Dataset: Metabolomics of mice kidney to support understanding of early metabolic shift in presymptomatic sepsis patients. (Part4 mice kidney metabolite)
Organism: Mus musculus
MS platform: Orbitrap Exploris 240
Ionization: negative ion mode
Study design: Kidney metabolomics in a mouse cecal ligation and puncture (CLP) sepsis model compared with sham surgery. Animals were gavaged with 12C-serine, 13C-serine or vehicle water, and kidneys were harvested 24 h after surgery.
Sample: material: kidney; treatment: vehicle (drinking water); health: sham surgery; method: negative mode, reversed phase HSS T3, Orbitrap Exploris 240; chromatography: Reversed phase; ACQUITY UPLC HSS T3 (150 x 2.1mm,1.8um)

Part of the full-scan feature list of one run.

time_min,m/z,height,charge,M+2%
4.20,229.025,6.5e4,-,-
4.20,299.007,6.2e4,-,-
4.20,273.030,6.1e4,-,-
4.20,507.037,5.7e4,-,-
4.20,248.023,5.4e4,-,-
4.20,274.023,4.8e4,-,-
4.20,767.060,4.7e4,-,-
4.20,431.953,4.5e4,-,-
4.20,767.210,4.3e4,-,-
4.20,203.082,4.3e4,-,-
4.20,243.997,4.2e4,-,-
4.20,185.015,4.2e4,-,-
4.20,288.995,4.2e4,-,-
4.20,256.031,4.0e4,-,-
4.20,472.097,3.9e4,-,-
4.20,187.030,3.8e4,-,-
4.21,102.949,3.0e5,-,-
4.21,266.978,1.2e5,-,-
4.21,219.081,8.2e4,-,-
4.21,421.948,8.1e4,-,-
4.21,349.868,8.0e4,-,-
4.21,464.063,7.5e4,-,-
4.21,392.945,7.3e4,-,-
4.21,403.087,5.8e4,-,-
4.21,317.998,5.6e4,-,-
4.21,219.983,4.6e4,-,-
4.21,257.957,4.2e4,-,-
4.22,287.987,1.1e5,-,-
4.22,136.910,9.5e4,-,-
4.22,542.080,4.0e4,-,-
4.23,342.997,3.2e5,-,-
4.23,389.003,1.7e5,1,-
4.23,160.842,1.6e5,-,-
4.23,332.968,1.1e5,-,-
4.23,170.871,8.2e4,-,-
4.23,292.926,5.7e4,-,-
4.23,290.929,5.6e4,-,-
4.23,307.969,4.8e4,-,-
4.23,235.076,4.7e4,-,-
4.23,183.848,4.0e4,-,-
